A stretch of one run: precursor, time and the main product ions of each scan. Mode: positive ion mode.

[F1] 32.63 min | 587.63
m/z 178.12:10% 195.10:66% 221.09:12% 232.38:60% 256.90:10% 270.24:15% 283.78:19% 304.13:16% 312.35:26% 329.88:45% 360.25:14% 384.40:13% 386.94:18% 389.23:31% 395.36:21% 436.16:14% 447.20:14% 450.90:95% 472.74:17% 485.52:31% 515.31:13% 518.95:19% 523.22:21% 527.38:31% 529.69:75% 530.30:13% 544.43:27% 555.18:100% 555.81:33% 558.64:30% 563.66:15% 569.65:59% 570.44:60% 572.44:16% 578.47:15% 587.48:26%

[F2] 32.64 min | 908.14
m/z 267.07:8% 281.09:15% 282.15:12% 283.13:5% 324.97:35% 325.99:17% 327.06:7% 341.00:60% 342.13:32% 343.21:12% 355.07:48% 356.10:32% 357.19:12% 358.68:9% 415.30:5% 429.18:100% 430.12:64% 431.09:29% 503.17:7% 875.81:5% 889.72:8%

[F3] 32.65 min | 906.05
m/z 267.11:9% 281.04:17% 325.10:32% 341.00:90% 355.23:57% 358.42:9% 429.09:100% 502.77:6% 888.00:5% 888.79:7%

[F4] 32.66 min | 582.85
m/z 210.96:13% 242.96:8% 251.67:11% 309.04:11% 337.29:22% 351.33:8% 355.23:10% 365.17:10% 367.12:11% 378.49:10% 393.23:12% 409.49:8% 429.70:16% 446.95:100% 451.35:11% 453.46:8% 455.26:10% 457.55:15% 491.29:17% 514.14:15% 514.89:63% 518.24:8% 523.62:16% 529.63:9% 533.79:24% 535.94:19% 536.99:8% 538.08:21% 543.42:22% 545.73:22% 550.40:39% 551.28:33% 553.61:8% 565.89:16% 573.46:27% 582.58:53%

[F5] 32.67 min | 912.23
m/z 269.16:12% 283.00:15% 328.02:13% 340.95:34% 343.20:26% 344.00:47% 344.99:16% 356.69:15% 357.98:35% 359.76:11% 430.26:32% 431.01:24% 432.08:62% 433.06:32% 434.18:16% 630.01:11% 726.39:11% 741.02:13% 753.87:13% 809.87:12% 824.08:11% 828.26:16% 838.12:26% 852.05:90% 853.89:100% 855.00:47% 856.29:50% 866.13:15% 866.97:13% 867.96:12% 875.87:15% 879.40:18% 881.99:12% 894.04:63% 894.70:14% 912.60:39%

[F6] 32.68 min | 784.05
m/z 279.10:6% 291.39:7% 434.45:6% 502.41:19% 505.60:6% 506.35:8% 527.29:36% 531.49:43% 532.58:14% 565.52:10% 579.39:13% 585.85:14% 602.78:6% 647.80:18% 648.46:9% 683.55:10% 689.30:7% 694.06:6% 696.73:6% 699.79:15% 709.79:15% 715.05:12% 719.80:19% 722.80:10% 723.68:25% 725.90:100% 726.84:26% 738.00:9% 739.93:19% 748.56:29% 751.85:29% 758.44:9% 759.67:8% 765.80:34% 766.71:18% 767.73:11%

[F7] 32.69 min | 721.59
m/z 397.22:49% 439.59:8% 465.30:100% 477.56:5% 479.38:24% 493.51:94% 494.78:8% 545.51:12% 560.51:5% 584.92:9% 616.86:7% 633.49:7% 635.31:19% 652.80:9% 653.47:5% 679.69:5% 687.83:6% 688.69:6% 689.55:7% 699.05:8% 703.33:4% 705.43:27% 721.75:14%

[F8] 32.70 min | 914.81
m/z 419.76:13% 445.25:12% 468.66:8% 499.50:8% 585.77:10% 609.68:8% 615.58:10% 641.90:14% 656.89:9% 683.87:8% 700.05:11% 741.79:8% 756.11:9% 769.96:12% 778.79:10% 797.97:7% 799.13:20% 800.01:7% 811.83:12% 814.87:8% 825.89:28% 840.00:13% 840.78:8% 851.87:16% 853.20:33% 853.94:100% 854.86:62% 855.80:68% 856.96:27% 868.04:21% 877.90:15% 880.40:8% 881.88:16% 895.86:46% 896.82:34% 898.01:14%

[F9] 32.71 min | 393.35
m/z 135.87:2% 172.14:2% 174.99:2% 190.93:4% 196.69:1% 243.00:1% 253.09:1% 256.89:5% 263.25:4% 266.13:3% 281.30:3% 289.73:6% 290.35:15% 303.31:2% 305.33:7% 309.27:10% 309.93:2% 318.25:3% 319.43:1% 325.17:11% 333.11:7% 335.33:15% 345.33:2% 347.13:2% 349.22:4% 350.16:4% 352.03:3% 357.42:1% 360.32:4% 361.31:20% 362.31:7% 363.22:2% 363.89:2% 365.14:2% 375.08:9% 393.29:100%

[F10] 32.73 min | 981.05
m/z 281.05:49% 282.16:7% 297.06:5% 325.03:31% 326.93:15% 341.03:82% 342.09:7% 345.12:5% 355.20:52% 356.28:5% 358.63:4% 415.03:14% 429.07:100% 430.08:14% 503.04:46% 504.12:8% 891.96:5% 894.18:4% 912.76:5% 919.86:5% 922.06:10% 923.12:6% 961.89:12% 962.88:10% 963.83:14% 965.08:7% 966.18:4%

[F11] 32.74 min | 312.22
m/z 93.12:8% 111.89:13% 133.94:9% 135.30:10% 147.14:11% 151.35:10% 160.95:8% 171.10:9% 176.05:8% 186.15:9% 204.44:12% 207.27:8% 209.04:9% 221.34:10% 226.21:7% 227.61:21% 228.40:7% 236.21:12% 241.47:9% 243.99:19% 251.35:10% 252.22:21% 253.17:25% 266.21:18% 268.03:11% 279.26:100% 280.17:63% 281.89:22% 283.14:16% 293.47:91% 294.29:29% 305.55:14% 306.20:12% 307.09:18% 308.22:7% 312.40:54%

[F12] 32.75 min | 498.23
m/z 170.99:13% 283.14:15% 316.35:16% 324.91:26% 329.29:87% 330.12:13% 343.29:91% 344.38:10% 351.12:12% 357.28:55% 358.48:18% 365.29:10% 369.44:16% 388.37:26% 393.54:12% 397.16:13% 409.12:47% 410.32:11% 423.35:31% 429.08:69% 435.25:21% 436.17:22% 437.34:26% 440.42:12% 443.39:13% 463.04:15% 465.17:100% 466.33:22% 467.25:15% 468.55:21% 475.26:12% 479.42:31% 480.18:27% 481.48:20% 482.89:12% 489.47:13%

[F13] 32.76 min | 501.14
m/z 185.28:10% 271.14:10% 283.48:53% 285.07:15% 290.78:10% 311.41:62% 325.06:27% 329.32:27% 331.35:10% 345.79:17% 355.42:12% 360.38:42% 361.37:19% 365.01:31% 384.09:36% 398.36:13% 399.30:12% 412.53:17% 413.38:34% 420.29:27% 425.24:38% 426.25:23% 427.34:33% 433.14:70% 437.66:14% 441.40:59% 442.51:10% 450.56:26% 455.45:28% 465.05:34% 468.33:73% 469.41:67% 470.54:13% 482.44:17% 483.40:100% 485.57:23%

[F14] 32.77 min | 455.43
m/z 193.16:5% 239.03:8% 261.22:5% 283.29:8% 294.32:7% 296.61:11% 307.98:8% 309.22:16% 311.19:7% 315.25:50% 318.80:7% 323.09:10% 324.99:8% 329.19:100% 335.40:5% 343.06:6% 367.26:6% 380.64:8% 381.27:10% 385.07:5% 386.65:14% 387.28:34% 393.36:10% 395.08:10% 397.30:9% 402.61:5% 409.41:10% 411.29:11% 420.27:8% 423.24:57% 425.58:5% 436.51:7% 437.28:7% 439.27:5% 446.75:20% 455.28:16%

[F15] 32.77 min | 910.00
m/z 266.92:9% 268.04:7% 281.02:22% 282.18:15% 283.19:9% 284.10:5% 325.08:34% 326.22:24% 327.07:30% 327.96:13% 329.03:6% 341.02:55% 342.08:57% 343.02:66% 344.11:22% 355.12:45% 356.08:47% 357.12:45% 358.14:27% 359.09:6% 359.80:7% 360.80:7% 429.05:67% 430.14:88% 431.08:100% 432.05:66% 432.97:6% 503.30:7% 504.26:6% 506.03:5% 849.94:6% 852.00:15% 865.87:7% 892.14:16% 893.07:10% 909.76:28%

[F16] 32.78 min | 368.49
m/z 130.18:6% 171.07:3% 225.26:3% 226.31:3% 232.12:6% 232.82:6% 241.33:7% 243.10:3% 269.43:3% 270.31:3% 278.38:5% 280.19:3% 281.24:4% 294.22:3% 295.20:3% 299.91:9% 300.81:4% 301.42:5% 308.22:4% 309.18:11% 310.41:10% 311.34:9% 323.37:3% 327.16:6% 336.26:9% 337.33:64% 347.29:3% 350.41:28% 368.48:100%

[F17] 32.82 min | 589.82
m/z 181.06:5% 215.08:5% 221.57:20% 265.08:8% 269.50:10% 278.77:4% 281.28:8% 282.16:9% 294.50:6% 295.50:5% 305.09:6% 309.44:31% 345.42:4% 353.49:7% 413.56:8% 417.81:5% 427.47:11% 437.35:9% 446.47:6% 451.81:4% 453.13:7% 463.40:4% 511.23:14% 515.68:24% 520.61:7% 521.33:30% 527.46:8% 531.41:4% 546.33:4% 557.58:17% 558.40:7% 559.70:29% 568.31:12% 571.61:19% 581.08:29% 589.57:100%

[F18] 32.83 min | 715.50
m/z 232.95:4% 283.13:9% 293.31:3% 308.99:6% 407.31:4% 409.77:6% 437.70:12% 497.40:19% 543.62:4% 557.50:6% 567.66:6% 578.94:16% 584.95:10% 613.86:5% 631.87:10% 641.66:8% 647.08:21% 647.89:9% 652.40:12% 654.88:5% 655.86:5% 656.57:7% 657.78:16% 658.62:5% 668.06:13% 669.48:12% 670.57:7% 671.62:5% 679.94:4% 683.58:12% 692.68:4% 696.73:7% 697.81:8% 698.50:4% 707.18:5% 715.56:100%

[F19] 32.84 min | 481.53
m/z 175.14:2% 266.16:2% 293.24:2% 305.11:3% 307.31:2% 309.30:3% 311.45:3% 319.46:2% 329.13:4% 345.16:14% 355.27:2% 365.44:8% 367.31:2% 375.25:3% 382.20:2% 383.36:2% 393.33:10% 397.21:6% 397.89:2% 406.23:1% 413.06:28% 419.06:2% 420.15:2% 421.45:2% 424.63:3% 437.53:2% 438.37:2% 441.43:3% 445.62:4% 449.42:25% 450.62:6% 463.25:3% 464.69:3% 466.50:2% 472.97:3% 481.34:100%

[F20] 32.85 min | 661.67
m/z 189.17:6% 283.50:8% 306.10:7% 322.29:7% 349.35:6% 384.80:9% 405.40:14% 485.40:7% 489.73:23% 493.69:6% 502.70:19% 525.27:41% 532.67:10% 573.58:15% 593.07:19% 596.94:5% 601.76:14% 603.04:8% 604.45:6% 607.28:6% 616.66:10% 617.91:6% 619.66:15% 625.51:49% 626.20:19% 626.84:19% 628.47:26% 629.66:45% 631.69:23% 632.74:8% 643.30:100% 644.52:21% 646.07:13% 647.28:6% 654.53:22% 661.82:55%

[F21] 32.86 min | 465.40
m/z 329.22:43% 377.27:4% 397.16:100% 419.40:8% 432.79:9% 433.49:23% 447.46:14% 465.43:16%

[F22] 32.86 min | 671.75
m/z 307.93:4% 309.22:2% 312.36:4% 358.10:3% 404.89:3% 429.74:3% 437.39:4% 466.89:2% 495.32:2% 528.97:3% 535.16:4% 540.38:3% 551.18:2% 555.06:3% 572.79:2% 573.63:2% 582.62:2% 594.23:3% 596.66:2% 603.09:7% 603.79:9% 607.41:3% 613.59:15% 624.92:6% 625.90:3% 632.47:3% 638.94:3% 639.71:13% 640.37:4% 641.69:3% 643.03:6% 652.48:5% 653.66:7% 654.89:6% 658.93:2% 671.38:100%

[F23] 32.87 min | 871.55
m/z 475.59:7% 504.59:8% 561.62:13% 586.28:13% 614.66:10% 627.63:9% 649.16:12% 650.42:12% 667.27:12% 711.63:8% 713.71:15% 723.32:15% 728.89:10% 734.98:35% 752.24:10% 767.71:8% 781.80:8% 782.95:17% 796.88:27% 797.97:24% 799.97:7% 802.65:62% 803.76:100% 809.11:23% 810.87:89% 811.84:59% 812.86:45% 813.93:53% 819.86:9% 825.92:9% 833.62:7% 839.02:36% 840.08:34% 852.97:29% 853.84:47% 862.52:19%

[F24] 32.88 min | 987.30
m/z 283.17:26% 332.11:17% 341.13:14% 431.99:22% 628.63:14% 649.84:13% 688.86:24% 698.86:22% 700.07:13% 732.00:17% 758.77:17% 798.07:16% 808.77:13% 814.05:22% 814.69:18% 825.14:14% 849.24:37% 850.93:41% 853.80:16% 854.99:26% 887.54:16% 899.12:14% 919.19:14% 926.10:37% 927.14:60% 928.74:100% 939.95:25% 948.24:14% 950.83:48% 951.68:25% 954.73:19% 955.74:15% 964.33:42% 969.13:75% 970.33:60% 971.83:16%

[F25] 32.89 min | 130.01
m/z 56.88:4% 74.01:45% 99.79:100% 101.91:22% 129.99:56%

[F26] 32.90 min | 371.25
m/z 234.59:5% 266.75:12% 268.32:57% 302.36:11% 303.07:12% 310.29:9% 328.51:5% 329.41:15% 338.34:22% 339.36:32% 355.09:100%

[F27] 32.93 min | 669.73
m/z 268.74:5% 280.30:6% 283.45:100% 284.46:13% 311.45:60% 312.66:5% 369.37:9% 392.73:5% 397.16:7% 449.75:10% 465.34:48% 467.72:5% 493.62:22% 494.47:6% 509.30:7% 528.45:6% 533.13:40% 533.88:10% 540.62:13% 541.49:6% 567.05:12% 585.17:8% 597.49:9% 600.84:43% 601.70:11% 609.61:6% 611.61:7% 612.55:10% 627.86:8% 636.91:5% 637.61:50% 638.69:12% 651.75:18% 652.50:19% 653.26:9% 669.74:58%

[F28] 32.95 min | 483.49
m/z 181.01:5% 271.69:5% 273.48:4% 295.25:4% 308.05:4% 311.33:8% 329.22:100% 343.32:96% 399.38:6% 415.22:36% 425.19:6% 439.24:5% 447.57:6% 450.63:25% 451.39:17% 465.40:23% 466.39:13% 474.28:8% 475.40:5% 476.91:8% 483.51:18%

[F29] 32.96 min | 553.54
m/z 265.68:5% 297.18:4% 309.18:4% 313.24:100% 346.46:9% 361.83:4% 425.37:6% 427.33:7% 485.39:16% 493.53:19% 521.50:6% 535.52:8% 543.82:13% 553.53:31%

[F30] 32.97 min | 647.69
m/z 191.18:9% 249.13:19% 283.03:13% 329.32:12% 341.47:68% 349.43:26% 354.54:14% 386.58:13% 423.37:10% 437.52:15% 459.87:19% 473.44:23% 494.87:33% 511.27:26% 521.06:18% 527.63:49% 528.49:13% 533.64:9% 547.70:21% 548.52:11% 558.67:16% 559.29:10% 573.16:30% 575.53:18% 579.22:44% 587.58:33% 588.84:49% 611.67:10% 613.96:33% 614.76:27% 615.64:45% 616.90:36% 624.75:11% 629.55:40% 638.18:12% 647.65:100%

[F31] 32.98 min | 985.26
m/z 281.02:31% 282.06:19% 283.16:60% 324.97:25% 326.14:19% 341.09:27% 342.03:23% 342.97:36% 344.03:41% 345.36:41% 355.14:22% 356.23:20% 357.17:30% 357.99:30% 428.93:39% 430.13:86% 431.17:100% 432.28:55% 433.25:25% 503.94:24% 504.90:23% 506.05:43% 701.88:18% 780.75:31% 826.98:51% 897.12:27% 913.65:17% 924.07:24% 925.04:58% 925.98:25% 927.10:41% 927.88:31% 942.48:25% 949.90:23% 966.86:68% 968.02:40%

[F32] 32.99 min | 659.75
m/z 239.02:38% 305.08:22% 334.98:15% 352.97:31% 375.39:31% 378.32:17% 399.47:18% 405.29:54% 441.39:48% 455.13:16% 464.88:15% 471.59:17% 472.65:20% 483.32:15% 522.56:16% 549.65:16% 557.60:24% 563.65:17% 569.31:17% 571.54:20% 575.10:65% 589.22:23% 591.16:100% 599.97:54% 601.28:71% 602.57:49% 613.20:15% 614.19:40% 627.51:79% 633.83:49% 640.32:31% 641.02:22% 642.08:56% 643.57:14% 645.17:37% 659.59:57%

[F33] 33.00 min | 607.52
m/z 232.58:41% 235.10:28% 249.23:41% 267.21:55% 285.22:42% 298.12:28% 324.81:74% 327.52:44% 341.51:24% 353.07:42% 375.04:87% 382.52:27% 402.92:35% 449.26:83% 453.54:39% 471.25:86% 481.54:62% 485.93:35% 495.62:56% 505.51:33% 515.41:46% 519.63:33% 522.58:66% 533.47:34% 539.01:100% 539.66:53% 543.37:27% 548.73:48% 549.58:75% 561.30:40% 587.93:82% 589.61:32% 591.92:27% 596.38:30% 597.70:46% 607.52:57%

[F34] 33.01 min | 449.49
m/z 178.83:9% 235.32:17% 263.32:6% 280.19:20% 281.44:10% 301.11:13% 303.46:6% 313.11:9% 327.15:8% 333.22:10% 337.26:52% 338.37:9% 345.30:20% 346.50:14% 347.25:9% 348.69:20% 361.46:21% 365.28:42% 366.30:6% 376.24:7% 380.96:96% 389.37:20% 391.14:21% 405.38:20% 411.54:16% 412.54:6% 414.72:13% 417.25:100% 418.36:7% 420.27:13% 425.75:12% 431.47:22% 432.51:26% 433.17:58% 435.08:11% 440.55:6%

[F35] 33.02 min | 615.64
m/z 176.88:7% 178.99:64% 179.92:7% 192.85:5% 195.04:12% 195.96:5% 263.04:17% 279.10:25% 280.19:4% 363.31:49% 364.39:8% 461.71:4% 479.13:7% 489.06:4% 531.57:100% 532.51:19% 547.01:6% 578.19:5% 583.46:5% 615.44:6%

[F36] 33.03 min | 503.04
m/z 221.03:10% 240.85:6% 269.82:7% 281.06:100% 340.99:13% 367.11:4% 404.54:4% 415.13:26% 433.98:7% 434.97:7% 439.53:4% 445.39:8% 456.40:5% 460.51:5% 467.49:12% 470.56:11% 471.54:17% 472.53:5% 484.47:9% 485.39:18%

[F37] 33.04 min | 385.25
m/z 123.30:7% 134.78:16% 162.98:10% 181.07:7% 184.88:10% 194.98:6% 213.19:9% 222.25:7% 228.30:7% 231.15:15% 239.15:18% 242.21:10% 248.75:18% 254.98:8% 268.46:8% 273.10:6% 275.34:19% 279.18:6% 281.20:9% 284.38:14% 294.80:11% 297.27:11% 302.85:8% 311.43:10% 314.49:8% 316.99:44% 324.42:35% 325.31:7% 327.22:17% 341.23:7% 352.83:54% 353.47:100% 366.44:27% 367.37:32% 372.49:36% 385.30:11%

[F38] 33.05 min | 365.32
m/z 125.93:11% 185.06:58% 203.02:100% 217.21:5% 237.07:4% 248.96:7% 251.30:9% 262.21:44% 291.23:5% 297.10:8% 305.12:23% 306.33:8% 307.23:48% 320.59:6% 329.13:6% 333.04:14% 347.18:18%

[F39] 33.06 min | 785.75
m/z 267.40:11% 278.93:8% 449.26:26% 531.48:8% 532.52:18% 533.47:8% 534.68:14% 580.99:12% 582.19:9% 585.61:13% 646.05:8% 648.85:8% 649.88:15% 658.50:13% 666.59:11% 670.55:26% 685.12:9% 694.80:7% 700.79:14% 711.02:17% 711.93:22% 716.83:14% 725.78:100% 726.83:43% 727.85:81% 738.61:11% 739.64:37% 740.96:9% 753.03:19% 753.79:50% 764.78:16% 766.79:40% 767.97:25% 768.97:12% 776.41:25% 785.42:32%

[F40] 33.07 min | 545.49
m/z 192.98:34% 195.10:12% 261.25:10% 293.23:11% 320.38:9% 324.96:8% 329.80:10% 333.31:9% 339.46:14% 348.67:17% 365.27:13% 394.86:17% 415.55:34% 419.29:35% 457.22:11% 468.40:8% 469.48:22% 476.89:100% 478.09:39% 485.21:24% 487.41:36% 498.02:22% 500.35:47% 505.20:55% 513.50:12% 514.61:8% 515.95:43% 518.54:13% 522.40:21% 527.19:48% 527.90:47% 528.51:13% 529.99:20% 535.68:23% 536.71:52% 545.58:71%

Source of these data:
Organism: Actaea racemosa
Mass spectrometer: LTQ XL
This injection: material: commercial supplement
Study: Analysis of botanicals and botanical supplements by LC-MS/MS-based molecular networking: approaches for annotating plant metabolites and authentication
